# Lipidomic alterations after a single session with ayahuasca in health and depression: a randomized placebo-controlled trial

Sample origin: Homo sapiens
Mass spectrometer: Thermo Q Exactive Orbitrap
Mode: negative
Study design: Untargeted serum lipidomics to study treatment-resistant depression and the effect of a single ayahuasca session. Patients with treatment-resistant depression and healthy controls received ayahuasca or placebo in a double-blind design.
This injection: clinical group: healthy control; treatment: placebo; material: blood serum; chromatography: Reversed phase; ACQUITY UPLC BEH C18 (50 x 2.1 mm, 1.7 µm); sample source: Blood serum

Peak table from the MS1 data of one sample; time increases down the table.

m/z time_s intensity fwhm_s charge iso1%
344.0383 208 1.4e5 12 - -
599.0063 208 1.2e5 12 - -
188.0051 208 1.0e5 17 - -
178.9506 208 9.0e4 14 - -
501.0260 208 8.9e4 9 - -
274.8794 208 8.6e4 13 - -
492.9612 208 8.5e4 13 - -
418.9543 208 8.2e4 13 - -
211.0978 208 7.6e4 6 - -
343.0369 209 3.4e5 15 - -
176.9809 209 1.9e5 16 - -
171.0663 209 8.1e4 22 - -
295.9201 210 2.4e5 130 - -
217.0870 210 2.1e5 22 - -
125.9000 210 1.6e5 9 - -
194.9280 210 1.2e5 26 - -
319.9963 210 9.0e4 15 - -
443.0151 210 9.0e4 15 - -
271.1188 210 7.8e4 82 - -
302.9989 210 1.7e5 30 - -
134.8650 210 1.2e5 18 - -
178.9782 210 9.9e4 15 - -
425.0399 210 9.3e4 9 - -
248.0801 210 9.1e4 5 - -
221.9993 211 1.3e5 32 - -
237.9504 211 1.2e5 107 - -
219.9991 211 1.1e5 16 - -
218.9991 212 4.6e5 53 - -
264.9461 212 2.2e5 49 - -
217.0176 212 1.9e5 16 - -
217.0903 212 1.7e5 17 - -
433.9550 212 1.7e5 107 - -
395.9825 212 1.1e5 21 - -
354.9253 212 7.7e4 4 - -
314.9802 213 2.2e5 43 - -
442.8664 213 1.9e5 99 - -
408.8695 213 1.8e5 40 - -
157.0355 213 1.6e5 21 - -
229.1441 213 7.7e4 21 - -
268.9014 213 3.2e5 170 - -
141.0112 213 2.5e5 7 - -
538.9982 213 2.2e5 45 - -
353.9290 213 1.1e5 28 - -
111.0200 213 8.4e4 27 - -
305.2486 214 4.5e5 7 1 30
334.8965 214 3.5e5 136 - -
201.0159 214 1.3e5 17 - -
412.9501 214 1.3e5 44 - -
367.8856 214 1.1e5 37 - -
173.0454 214 8.6e4 36 - -
537.3462 215 8.8e4 8 - -
184.0103 215 7.8e4 12 - -
315.1449 215 1.0e5 35 - -
188.0352 216 1.6e5 84 - -
276.9312 216 1.2e5 37 - -
159.0148 216 1.1e5 19 - -
287.9114 217 4.0e5 157 - -
428.9148 217 1.5e5 28 - -
512.8383 217 9.9e4 47 - -
492.9618 217 8.9e4 7 - -
299.1497 217 8.1e4 22 - -
219.9775 218 2.2e5 37 - -
547.8626 218 1.5e5 70 - -
301.0104 218 1.4e5 8 - -
347.8781 218 1.3e5 64 - -
274.9623 218 8.7e4 61 - -
434.9318 218 1.3e5 24 - -
240.9453 218 8.3e4 12 - -
122.0248 218 7.6e4 9 - -
209.9341 219 2.7e5 171 - -
550.8400 219 8.2e4 14 - -
403.1968 219 8.0e4 9 - -
469.8852 220 3.5e5 128 - -
201.0350 220 1.1e5 3 - -
125.8999 220 1.0e5 9 - -
258.9162 220 7.7e4 6 - -
123.0564 220 7.6e4 4 - -
141.0612 221 1.4e5 6 - -
329.1605 221 8.0e4 10 - -
141.0113 221 2.5e5 13 - -
189.9795 221 1.1e5 39 - -
175.0975 221 1.0e5 178 - -
259.1187 221 8.5e4 24 - -
125.8999 223 1.3e5 8 - -
364.9280 223 1.3e5 48 - -
141.0244 223 1.2e5 20 - -
343.1758 223 7.7e4 8 - -
318.0367 224 8.0e4 17 - -
216.9192 225 1.5e5 4 - -
412.8738 226 1.7e5 101 - -
225.1496 226 7.9e4 6 - -
286.9507 226 1.1e5 85 - -
328.9588 227 3.1e5 210 - -
155.1077 227 8.7e4 102 - -
216.9163 228 1.6e5 7 - -
140.9863 228 9.9e4 34 - -
418.9125 228 9.1e4 16 - -
257.1029 228 7.9e4 9 - -
309.0318 228 7.7e4 6 - -
289.9085 229 1.7e5 151 - -
